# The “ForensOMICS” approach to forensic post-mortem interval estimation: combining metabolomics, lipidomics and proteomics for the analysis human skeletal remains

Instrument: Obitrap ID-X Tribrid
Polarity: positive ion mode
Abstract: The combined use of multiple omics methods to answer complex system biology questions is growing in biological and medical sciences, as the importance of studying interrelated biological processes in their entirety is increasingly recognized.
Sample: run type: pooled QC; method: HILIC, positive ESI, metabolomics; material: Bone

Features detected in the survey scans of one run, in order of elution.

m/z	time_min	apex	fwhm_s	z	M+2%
173.4608	1.48	2.3e5	2	-	-
173.4604	1.52	2.5e5	2	-	-
668.0724	1.52	2.1e5	5	1	19
797.9967	1.52	7.5e4	6	-	-
305.1561	1.52	6.6e4	7	-	-
349.1824	1.52	6.4e4	3	-	-
578.7454	1.52	5.8e4	7	-	-
736.5408	1.61	4.0e5	3	1	-
932.7868	1.61	3.2e5	5	1	-
792.6681	1.61	3.2e5	2	1	30
888.7618	1.61	3.0e5	5	1	-
644.4896	1.61	2.8e5	3	-	-
608.3854	1.61	2.6e5	3	-	-
907.7757	1.61	2.5e5	5	1	-
906.7714	1.61	2.2e5	6	-	-
709.3778	1.61	2.1e5	3	1	48
834.2362	1.61	2.1e5	4	-	-
607.3886	1.61	2.0e5	6	-	-
862.7462	1.61	2.0e5	3	1	-
766.6524	1.61	2.0e5	5	1	-
832.2378	1.61	2.0e5	5	-	-
750.5193	1.61	1.9e5	3	1	-
930.7722	1.61	1.9e5	3	1	-
833.2385	1.61	1.8e5	4	-	-
607.4276	1.61	1.8e5	6	-	-
737.4994	1.61	1.8e5	3	-	-
636.4430	1.61	1.7e5	3	3	-
707.4917	1.61	1.7e5	4	-	-
904.7566	1.61	1.7e5	4	1	-
567.0255	1.61	1.5e5	3	-	-
526.4301	1.61	1.4e5	6	-	-
727.0245	1.61	1.4e5	5	-	-
912.7614	1.61	1.4e5	3	-	-
554.0580	1.61	1.3e5	4	3	-
907.2567	1.61	1.3e5	3	-	-
764.6368	1.61	1.3e5	4	-	-
908.2536	1.61	1.3e5	2	-	-
706.4933	1.61	1.2e5	4	-	-
452.3935	1.61	1.2e5	3	-	-
596.3766	1.61	1.2e5	3	-	-
920.6840	1.61	1.2e5	9	-	-
506.3907	1.61	1.2e5	3	-	-
572.9317	1.61	1.2e5	5	-	-
424.3628	1.61	1.2e5	3	-	-
536.4020	1.61	1.1e5	4	-	-
864.7615	1.61	1.1e5	5	-	-
539.3827	1.61	1.1e5	3	-	-
790.6532	1.61	1.1e5	3	-	-
491.2909	1.61	1.0e5	5	-	-
643.4828	1.61	1.0e5	3	-	-
660.9846	1.61	9.3e4	5	-	-
808.6637	1.61	8.9e4	4	-	-
881.7566	1.61	8.7e4	4	-	-
880.7519	1.61	8.7e4	4	-	-
935.8054	1.61	8.7e4	4	-	-
822.5711	1.61	8.5e4	3	-	-
886.7459	1.61	8.0e4	3	-	-
972.7694	1.61	7.8e4	6	-	-
496.4197	1.61	7.6e4	3	-	-
699.5932	1.61	7.5e4	2	-	-
149.3245	1.61	7.2e4	3	-	-
940.7919	1.61	7.0e4	2	-	-
464.6331	1.61	7.0e4	5	-	-
946.7678	1.61	6.6e4	4	-	-
942.8087	1.61	5.7e4	4	-	-
592.4181	1.62	1.8e5	3	3	-
906.2559	1.62	1.4e5	3	-	-
628.1927	1.62	9.6e4	5	-	-
170.1223	1.62	8.8e4	3	-	-
702.2123	1.62	8.1e4	4	-	-
149.2129	1.62	7.7e4	3	-	-
165.8655	1.62	7.4e4	4	-	-
165.8617	1.62	6.2e4	3	-	-
594.4914	1.63	1.5e5	3	-	-
631.4935	1.63	1.3e5	4	-	-
616.9573	1.63	1.2e5	3	-	-
469.3601	1.63	1.2e5	4	-	-
371.1008	1.63	1.1e5	3	-	-
865.7650	1.63	1.0e5	3	-	-
701.4066	1.63	9.9e4	3	-	-
623.3842	1.63	9.2e4	5	-	-
332.3300	1.63	7.9e4	4	-	-
569.0667	1.63	7.4e4	4	-	-
624.4165	1.63	7.2e4	3	-	-
170.1180	1.63	6.8e4	3	-	-
518.3677	1.65	1.5e5	3	-	-
890.7767	1.67	4.0e5	7	1	-
820.7362	1.67	3.7e5	8	1	-
918.8075	1.67	2.9e5	4	-	-
475.2962	1.67	2.9e5	3	-	-
870.7499	1.67	2.5e5	5	1	-
892.7905	1.67	2.5e5	3	1	-
896.7663	1.67	2.4e5	6	-	-
844.7357	1.67	2.2e5	6	1	-
934.8009	1.67	2.1e5	5	-	-
770.6342	1.67	1.8e5	6	-	-
922.7768	1.67	1.5e5	2	-	-
672.5014	1.67	1.1e5	4	-	-
489.3129	1.67	9.6e4	5	-	-
403.2320	1.68	2.6e5	5	-	-
682.5447	1.68	2.3e5	5	-	-
726.6073	1.68	1.8e5	4	-	-
149.0228	1.68	1.7e5	8	-	-
561.4855	1.68	1.5e5	6	-	-
473.3171	1.68	1.5e5	5	-	-
926.8112	1.68	1.3e5	5	-	-
822.7506	1.69	1.9e5	13	1	-
551.4662	1.69	8.7e4	3	-	-
693.4530	1.70	4.2e5	2	-	-
698.5401	1.70	4.1e5	3	-	-
714.5130	1.70	4.1e5	5	1	-
770.5965	1.70	4.0e5	5	1	-
844.6688	1.70	4.0e5	5	1	-
918.6686	1.70	4.0e5	5	1	-
814.6224	1.70	3.9e5	5	1	-
624.5394	1.70	3.9e5	5	1	-
419.3143	1.70	3.8e5	2	-	-
406.3885	1.70	3.8e5	4	-	-
383.3132	1.70	3.7e5	2	-	-
874.6425	1.70	3.7e5	4	1	-
756.0303	1.70	3.7e5	4	-	-
580.5130	1.70	3.7e5	5	1	-
888.6950	1.70	3.4e5	3	-	-
587.4466	1.70	3.4e5	3	-	-
369.1248	1.70	3.4e5	2	-	-
413.3236	1.70	3.2e5	2	-	-
665.4191	1.70	3.2e5	3	-	-
726.5705	1.70	3.2e5	5	-	-
244.1899	1.70	3.2e5	4	-	-
559.4704	1.70	2.7e5	8	-	-
361.2214	1.70	2.7e5	4	-	-
857.5958	1.70	2.6e5	3	-	-
590.4474	1.70	2.5e5	10	-	-
326.3773	1.70	2.5e5	3	-	-
716.5267	1.70	2.4e5	3	-	-
118.0858	1.70	2.4e5	6	-	-
523.3587	1.70	2.3e5	4	-	-
858.6864	1.70	2.2e5	5	-	-
924.7949	1.70	2.0e5	5	1	-
599.4623	1.70	1.9e5	4	-	-
566.4604	1.70	1.8e5	6	-	-
799.5553	1.70	1.7e5	5	-	-
686.4811	1.70	1.7e5	3	-	-
491.4289	1.70	1.6e5	4	-	-
494.8108	1.70	1.6e5	4	-	-
522.4353	1.70	1.5e5	6	-	-
518.4028	1.70	1.4e5	3	-	-
378.3574	1.71	4.1e5	5	-	-
549.4497	1.71	4.1e5	4	-	-
592.4919	1.71	4.0e5	5	-	-
548.4061	1.71	3.8e5	6	2	-
962.6948	1.71	3.0e5	6	-	-
317.2676	1.71	1.9e5	5	-	-
802.6215	1.71	1.7e5	4	-	-
389.3623	1.71	1.6e5	5	-	-
585.4904	1.71	1.6e5	3	-	-
519.4037	1.71	1.2e5	5	-	-
209.1529	1.72	3.2e5	5	-	-
578.9186	1.72	2.3e5	8	-	-
191.1424	1.72	2.0e5	3	-	-
512.3773	1.72	1.8e5	2	-	-
526.8949	1.72	1.4e5	4	-	-
600.4821	1.72	1.3e5	3	-	-
347.3148	1.73	3.9e5	5	-	-
595.4914	1.74	3.2e5	7	-	-
351.1794	1.74	2.0e5	3	-	-
645.5122	1.74	1.3e5	2	-	-
578.4159	1.75	3.6e5	8	-	-
598.4873	1.75	3.4e5	5	-	-
600.4290	1.75	3.3e5	5	-	-
622.4416	1.75	3.2e5	9	2	-
364.3413	1.75	2.8e5	6	-	-
556.4034	1.75	2.7e5	6	2	-
534.8924	1.75	1.4e5	5	-	-
457.3496	1.76	4.0e5	3	-	-
340.2839	1.76	4.0e5	4	-	-
323.2570	1.76	2.8e5	9	-	-
179.1424	1.76	2.2e5	8	-	-
557.4558	1.76	2.2e5	6	-	-
605.4387	1.77	4.0e5	6	-	-
768.5356	1.77	3.9e5	6	2	-
333.2029	1.77	3.8e5	6	-	-
608.4868	1.77	3.7e5	5	-	-
356.2789	1.77	3.5e5	7	-	-
705.5108	1.77	3.5e5	5	-	-
251.1997	1.77	3.4e5	7	-	-
486.3802	1.77	3.4e5	3	-	-
688.4838	1.77	3.4e5	5	2	-
355.2812	1.77	3.4e5	3	-	-
835.5814	1.77	3.3e5	5	-	-
396.3101	1.77	3.3e5	5	-	-
584.3563	1.77	3.3e5	5	-	-
344.2424	1.77	3.2e5	13	-	-
547.4345	1.77	3.2e5	3	-	-
407.3358	1.77	3.1e5	2	-	-
307.2468	1.77	3.0e5	4	-	-
555.4384	1.77	3.0e5	5	-	-
452.3574	1.77	2.9e5	5	-	-
813.5699	1.77	2.9e5	11	-	-
710.4943	1.77	2.8e5	5	2	-
458.3486	1.77	2.6e5	3	-	-
151.0959	1.77	2.6e5	7	-	-
439.3412	1.77	2.5e5	3	-	-
423.3865	1.77	2.5e5	6	-	-
314.2680	1.77	2.4e5	6	-	-
858.0975	1.77	2.4e5	6	-	-
398.2894	1.77	2.4e5	13	-	-
189.1114	1.77	2.3e5	5	-	-
435.3786	1.77	2.3e5	2	-	-
851.7848	1.77	2.2e5	7	-	-
778.0441	1.77	2.1e5	7	-	-
456.3679	1.77	2.1e5	7	-	-
305.2676	1.77	1.9e5	4	-	-
654.4539	1.77	1.9e5	5	-	-
171.1010	1.77	1.7e5	10	-	-
468.3683	1.78	1.2e5	4	-	-
500.3572	1.79	2.2e5	7	-	-
197.1165	1.79	1.5e5	5	-	-
609.4703	1.80	3.9e5	7	1	-
502.3730	1.80	3.4e5	5	-	-
534.3901	1.80	2.8e5	9	-	-
310.2367	1.81	4.1e5	6	-	-
628.4608	1.81	3.9e5	5	-	-
368.3155	1.81	3.5e5	7	-	-
611.4854	1.81	2.9e5	6	-	-
451.3408	1.81	2.7e5	5	-	-
284.1881	1.81	2.6e5	3	-	-
674.4820	1.81	2.5e5	9	-	-
546.3986	1.81	2.5e5	6	-	-
467.3355	1.81	2.3e5	5	-	-
437.3250	1.81	2.0e5	8	-	-
267.1947	1.81	2.0e5	7	-	-
641.4800	1.81	1.9e5	8	-	-
470.3819	1.81	1.9e5	5	-	-
173.1166	1.81	1.7e5	4	-	-
158.1534	1.81	1.2e5	5	-	-
358.2401	1.81	4.1e5	4	-	-
607.4554	1.81	4.1e5	13	-	-
996.6007	1.81	4.1e5	4	-	-
584.4347	1.81	4.0e5	5	1	-
849.5164	1.81	4.0e5	4	-	-
634.4506	1.81	3.9e5	2	-	-
449.3253	1.81	3.9e5	7	-	-
532.3840	1.81	3.7e5	4	-	-
312.2524	1.81	3.6e5	7	-	-
760.5756	1.81	3.6e5	6	-	-
291.2519	1.81	3.4e5	5	-	-
324.2523	1.81	3.4e5	4	-	-
643.4946	1.81	3.4e5	10	-	-
358.2944	1.81	3.0e5	5	-	-
672.4879	1.81	2.9e5	5	-	-
790.5478	1.81	2.9e5	6	-	-
576.4093	1.81	2.8e5	6	-	-
288.2161	1.81	2.6e5	5	-	-
298.2730	1.81	2.6e5	5	-	-
329.2467	1.81	2.6e5	6	-	-
667.5226	1.81	2.5e5	2	-	-
346.2581	1.81	2.5e5	6	-	-
303.2308	1.81	2.4e5	6	-	-
814.0723	1.81	2.4e5	7	-	-
105.4146	1.81	2.4e5	4	-	-
211.1322	1.81	2.3e5	20	-	-
354.2632	1.81	2.3e5	14	-	-
606.4708	1.81	2.2e5	4	-	-
100.5227	1.81	2.2e5	5	-	-
366.2997	1.81	2.2e5	6	-	-
590.4244	1.81	2.0e5	4	-	-
100.6322	1.81	1.9e5	3	-	-
100.5207	1.81	1.9e5	5	-	-
586.4467	1.81	1.8e5	3	-	-
428.2995	1.81	1.8e5	4	-	-
110.3043	1.81	1.8e5	5	-	-
760.5411	1.81	1.7e5	4	-	-
754.5203	1.81	1.4e5	4	-	-
621.4345	1.81	1.3e5	4	-	-
105.5259	1.81	1.3e5	3	-	-
105.5241	1.81	1.2e5	3	-	-
804.6022	1.82	2.6e5	5	1	-
678.4771	1.82	2.2e5	3	-	-
259.2048	1.82	2.1e5	7	-	-
716.5142	1.82	2.0e5	3	-	-
293.1951	1.82	2.0e5	4	-	-
578.0772	1.82	2.0e5	3	-	-
812.5642	1.82	1.9e5	3	-	-
105.4125	1.82	1.7e5	5	-	-
704.5404	1.82	1.5e5	4	-	-
151.1112	1.82	1.4e5	6	-	-
185.1165	1.82	1.4e5	4	-	-
326.2678	1.83	2.9e5	5	-	-
226.1429	1.83	1.4e5	4	-	-
120.0902	1.83	1.1e5	6	-	-
327.2310	1.84	2.9e5	5	-	-
217.1615	1.84	2.4e5	4	-	-
211.1685	1.84	2.0e5	3	-	-
498.3789	1.84	1.6e5	3	-	-
617.8845	1.84	1.5e5	4	-	-
484.8798	1.85	4.1e5	6	-	-
336.3098	1.85	4.0e5	5	-	-
937.5684	1.85	3.3e5	7	-	-
848.6292	1.85	2.9e5	5	-	-
426.3208	1.85	2.7e5	4	-	-
304.1896	1.85	1.8e5	5	-	-
286.2367	1.85	1.8e5	3	-	-
507.3947	1.85	1.6e5	4	-	-
905.8292	1.85	1.6e5	4	-	-
573.3562	1.86	2.2e5	4	-	-
416.2668	1.86	2.1e5	2	-	-
791.5898	1.86	2.0e5	4	-	-
359.2205	1.86	1.8e5	4	-	-
370.2583	1.86	1.6e5	4	-	-
249.1841	1.86	1.1e5	6	-	-
269.2102	1.87	2.1e5	6	-	-
193.1580	1.87	1.7e5	5	-	-
272.2210	1.88	2.7e5	6	-	-
378.3000	1.88	2.1e5	5	-	-
499.3127	1.88	1.9e5	5	-	-
314.2312	1.89	3.7e5	7	-	-
301.2152	1.89	3.6e5	6	-	-
460.2929	1.89	2.8e5	3	-	-
892.6549	1.90	3.5e5	6	-	-
339.2510	1.90	3.3e5	3	-	-
362.2530	1.90	3.2e5	7	-	-
543.8980	1.90	3.0e5	7	-	-
332.2784	1.90	2.8e5	7	-	-
190.1254	1.90	2.7e5	4	-	-
526.8841	1.91	3.5e5	6	-	-
521.3257	1.92	4.1e5	7	2	-
328.2470	1.92	3.9e5	10	-	-
673.4930	1.92	3.9e5	4	-	-
477.3572	1.92	3.8e5	6	-	-
587.9237	1.92	3.7e5	7	-	-
820.5968	1.92	3.2e5	5	-	-
410.2893	1.92	2.1e5	10	-	-
343.2262	1.92	2.1e5	9	-	-
507.3667	1.92	1.8e5	10	-	-
499.3704	1.93	4.2e5	6	-	-
626.1333	1.93	3.8e5	3	-	-
521.3826	1.93	3.8e5	6	-	-
261.2203	1.93	3.5e5	6	-	-
340.2474	1.93	3.3e5	6	-	-
392.3155	1.93	2.3e5	3	-	-
139.6551	1.93	2.0e5	3	-	-
139.6581	1.93	1.7e5	4	-	-
548.8991	1.94	3.9e5	8	-	-
650.9652	1.95	3.9e5	6	-	-
483.3303	1.95	1.7e5	8	-	-
629.4551	1.96	4.0e5	9	-	-
521.8851	1.96	2.0e5	3	-	-
647.9712	1.96	1.5e5	3	-	-
614.9385	1.97	3.1e5	9	-	-
717.5155	1.97	2.5e5	7	2	-
636.9521	1.97	2.4e5	4	-	-
146.9798	1.97	2.0e5	17	-	-
170.3722	1.97	1.1e5	3	-	-
609.9369	1.98	3.0e5	6	-	-
674.4836	1.98	2.2e5	4	-	-
901.8019	1.98	1.6e5	4	-	-
695.4931	1.98	4.0e5	4	-	-
469.2946	1.98	4.0e5	6	-	-
717.0051	1.98	3.4e5	4	-	-
924.6366	1.98	3.2e5	5	-	-
658.9652	1.98	3.1e5	3	-	-
345.2086	1.98	2.7e5	8	-	-
761.5447	1.98	2.7e5	6	-	-
309.2254	1.98	2.7e5	7	-	-
428.3152	1.98	2.3e5	3	-	-
920.5554	1.98	2.3e5	6	-	-
680.4804	1.98	2.3e5	6	-	-
608.0966	1.98	2.1e5	6	-	-
310.2372	1.98	1.2e5	4	-	-
175.8791	1.98	9.7e4	4	-	-
175.8752	1.98	9.5e4	3	-	-
144.9816	1.99	3.3e5	14	-	-
372.2379	1.99	2.4e5	7	-	-
631.3901	1.99	1.9e5	4	-	-
426.2998	1.99	1.8e5	3	-	-
888.6107	1.99	1.6e5	3	-	-
739.0192	2.00	2.8e5	3	1	-
702.9912	2.01	3.0e5	6	-	-
653.4044	2.01	2.6e5	6	2	-
761.0306	2.01	2.5e5	4	-	-
352.2839	2.01	1.8e5	5	-	-
500.3775	2.01	1.3e5	6	-	-
866.5969	2.02	3.6e5	6	-	-
496.3828	2.02	3.5e5	2	-	-
945.6488	2.02	3.0e5	3	-	-
680.9786	2.02	2.8e5	3	-	-
296.2209	2.02	2.7e5	13	-	-
964.5800	2.02	2.5e5	3	-	-
598.4179	2.02	2.4e5	6	-	-
452.3570	2.02	2.4e5	5	-	-
631.8917	2.02	2.3e5	6	-	-
241.1791	2.02	2.2e5	8	-	-
513.3659	2.02	2.2e5	2	-	-
910.1234	2.02	2.1e5	5	-	-
805.5700	2.02	2.1e5	3	-	-
316.2468	2.02	2.0e5	7	-	-
186.8817	2.02	2.0e5	3	-	-
209.1530	2.02	1.8e5	6	-	-
274.2003	2.02	1.8e5	4	-	-
